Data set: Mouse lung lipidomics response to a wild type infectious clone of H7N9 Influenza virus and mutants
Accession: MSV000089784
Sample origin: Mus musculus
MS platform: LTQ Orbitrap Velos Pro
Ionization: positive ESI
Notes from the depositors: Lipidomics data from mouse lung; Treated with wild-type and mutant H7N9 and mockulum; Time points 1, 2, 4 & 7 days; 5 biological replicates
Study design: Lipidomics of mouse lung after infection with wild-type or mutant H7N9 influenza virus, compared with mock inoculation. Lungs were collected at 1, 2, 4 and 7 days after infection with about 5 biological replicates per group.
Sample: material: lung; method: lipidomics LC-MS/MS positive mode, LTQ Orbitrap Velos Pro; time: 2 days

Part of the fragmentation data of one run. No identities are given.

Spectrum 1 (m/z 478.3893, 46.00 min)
460.3428:49 184.0730:100 172.1696:53 156.1758:70 155.1424:32 154.1592:53 149.0231:100 127.1125:40 123.0811:45 109.1018:56 100.1122:78 99.0442:37 97.0651:42 95.0858:57

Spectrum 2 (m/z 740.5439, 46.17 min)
723.4647:2 722.5585:7 696.2347:2 695.4735:100 682.6514:1 681.5719:4 677.4971:3 659.4919:2 647.4424:11 639.4058:6 604.7487:3 599.6403:11 377.3210:3 364.3261:1

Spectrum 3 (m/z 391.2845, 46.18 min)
373.2721:6 346.2384:2 345.3934:1 279.9487:1 279.0732:100 275.1800:1 265.1624:2 260.9983:23 233.0911:1 166.9542:19 148.9911:94 113.0793:36

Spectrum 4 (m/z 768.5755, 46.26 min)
551.5040:100 511.2409:1 489.2603:2 313.2743:16 239.2374:9 216.9850:2 199.9780:1 198.9745:21 184.0734:4 137.1327:2 123.1172:2 109.1016:4 97.1014:2 95.0859:5

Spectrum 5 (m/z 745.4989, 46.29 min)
727.6208:4 647.5651:1 591.5386:7 574.3889:1 573.5042:50 552.6803:1 551.5443:81 507.3473:2 489.3424:4 415.1894:4 194.9384:100 183.9677:2 176.9798:2

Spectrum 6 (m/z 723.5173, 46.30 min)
664.4703:35 540.4755:79 524.6477:5 482.2383:4 474.7102:5 398.7057:5 262.1588:6 212.8089:5 186.0784:7 185.0770:26 184.0734:100 146.9829:8

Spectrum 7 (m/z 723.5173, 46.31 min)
706.6294:13 705.5787:24 678.6234:6 664.4924:100 660.7635:5 625.6133:8 608.5802:5 597.5853:17 552.4673:10 550.5020:5 540.5491:4 365.3228:10 364.2229:13 183.9569:12

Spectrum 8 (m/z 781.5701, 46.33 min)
764.5562:10 763.5024:74 707.3845:8 640.6256:7 551.5880:13 543.2743:12 541.2754:6 525.2253:6 445.3653:6 361.2603:15 341.3226:7 231.0668:9 184.9792:20 184.0089:100

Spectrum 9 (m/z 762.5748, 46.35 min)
762.5709:14 744.6370:22 727.1316:36 706.5598:12 705.6663:3 704.5741:20 621.5419:100 590.6140:6 579.0558:6 577.5383:90 506.1787:6 505.1546:8 283.3035:3 183.9543:38

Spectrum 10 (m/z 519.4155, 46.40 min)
503.2097:24 502.4229:51 501.4666:85 500.7552:55 474.4236:100 473.4376:17 461.4360:19 459.4568:11 456.0616:22 429.1724:11 393.1486:12 335.3165:13 281.1107:20 163.0337:14

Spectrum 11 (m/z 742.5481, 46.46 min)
725.5907:7 724.6085:38 697.4614:100 696.3096:5 684.3445:8 683.4413:56 682.8007:10 679.6105:8 649.5027:13 644.6063:7 601.5486:60 599.4855:8 559.4738:6 184.0224:48

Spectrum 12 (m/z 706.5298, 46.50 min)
186.0779:11 185.0772:22 184.0736:100 125.0000:3

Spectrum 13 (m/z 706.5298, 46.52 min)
688.5940:2 186.0038:13 184.9901:29 184.0180:100

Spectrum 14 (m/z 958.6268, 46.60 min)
940.7246:15 913.7534:11 900.5431:12 861.9865:8 857.6530:7 726.7909:8 683.1843:11 671.7971:7 670.4135:5 653.6045:100 652.6400:27 651.5632:7 437.5346:5 287.0645:6

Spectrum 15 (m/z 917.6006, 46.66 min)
899.5999:13 799.6721:100 743.6040:23 742.5062:44 686.4507:29 632.4656:14 630.5055:16 564.3969:53 524.3245:18 470.3705:11 362.2498:21 346.2333:13 219.1238:47 195.0407:20

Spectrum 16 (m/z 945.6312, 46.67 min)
826.6046:5 799.5470:18 787.5922:6 783.5519:5 770.5619:4 725.5765:10 624.4240:100 579.3940:5 564.3882:10 362.1562:29 346.2161:4 279.0731:27 261.0980:14 219.0960:28

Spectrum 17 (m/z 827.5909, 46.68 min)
644.4731:3 324.2910:4 279.2688:10 203.1797:2 184.0736:10 135.1169:2 121.1013:4 119.0859:3 109.1014:2 102.0553:100 97.0651:2 95.0858:4 93.0701:3 91.0545:2

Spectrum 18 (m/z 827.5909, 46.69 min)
809.4663:8 782.4830:29 768.5067:10 767.5905:7 764.5497:2 583.5200:100 542.2751:30 541.0927:2 496.2945:8 441.2118:4 361.2329:14 324.2538:28 287.1746:2 269.2262:2

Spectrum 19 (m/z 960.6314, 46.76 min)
943.7225:22 942.7520:100 928.5963:44 923.9623:19 902.7166:23 900.6346:20 869.7117:16 788.9805:16 700.6826:23 655.6344:23 606.4111:19 601.5146:15 404.1743:15 402.4228:16

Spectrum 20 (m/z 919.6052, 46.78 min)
901.7449:100 874.7194:35 873.7568:34 859.7402:33 832.6663:30 768.2638:19 767.6178:24 751.6998:19 677.5775:23 624.4247:27 613.6561:24 572.3941:39 217.0988:20 195.0321:19

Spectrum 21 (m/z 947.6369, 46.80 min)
929.7004:29 801.6179:26 626.4941:100 625.4473:70 624.5631:41 580.4288:12 364.2274:11 363.1601:20 362.1237:40 280.1918:26 279.1985:26 261.0861:15 220.0977:33 219.1948:26

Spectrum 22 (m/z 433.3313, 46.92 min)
415.4450:14 323.9484:5 322.9171:34 321.8705:7 320.9238:43 318.9104:7 307.1873:27 293.1980:30 289.1182:95 275.1074:100 208.9521:6 148.9949:17 141.0913:65 127.0883:62

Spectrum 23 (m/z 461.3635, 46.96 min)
443.3740:4 321.2030:22 307.2056:28 303.1380:98 301.8803:3 289.1826:100 287.6834:1 167.0525:1 155.1082:56 148.9896:9 141.0833:61 113.0987:7 99.1052:33 97.0936:1

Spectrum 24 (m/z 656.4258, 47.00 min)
555.3030:16 499.2402:100 443.1777:18 387.1138:1

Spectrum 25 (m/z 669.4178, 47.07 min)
651.6864:47 650.8634:17 624.5031:55 613.4257:44 611.3632:100 606.6658:28 605.6511:24 571.5644:27 564.2602:19 563.3489:21 545.6234:18 504.1411:17 474.1638:17 432.1418:51

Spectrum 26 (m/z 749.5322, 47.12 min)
732.5085:22 731.5502:53 704.6855:15 691.4930:29 690.5580:22 689.4371:16 686.5251:29 651.5627:19 623.5973:15 578.5389:83 577.5984:100 576.4802:17 564.3747:19 183.9706:99

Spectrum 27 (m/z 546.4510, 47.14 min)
529.3760:45 528.3978:44 514.5366:4 501.4085:13 487.2269:5 486.4047:6 483.2424:18 470.3184:4 465.1790:8 447.3206:100 441.2401:5 416.1338:10 295.1479:4 123.0900:4

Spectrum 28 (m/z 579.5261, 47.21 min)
579.5305:100 505.4998:7 504.5263:3 323.2244:4 322.2527:5 321.2579:3 267.1681:10 266.1988:25 265.1870:17 248.1794:4 247.1690:4 241.2008:4 240.1822:10 239.1903:8

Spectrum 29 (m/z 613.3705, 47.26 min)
557.3093:13 556.3058:3 501.2469:100 500.2437:47 499.2394:6 445.1840:16 444.1809:12 443.1771:2 388.1179:2

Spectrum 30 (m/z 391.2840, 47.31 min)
374.3248:2 373.3101:7 346.2402:4 345.3446:1 328.1477:2 279.8358:4 279.1301:97 261.1358:19 247.1862:2 233.1772:2 166.9986:24 148.9879:100 123.1505:2 113.0893:39
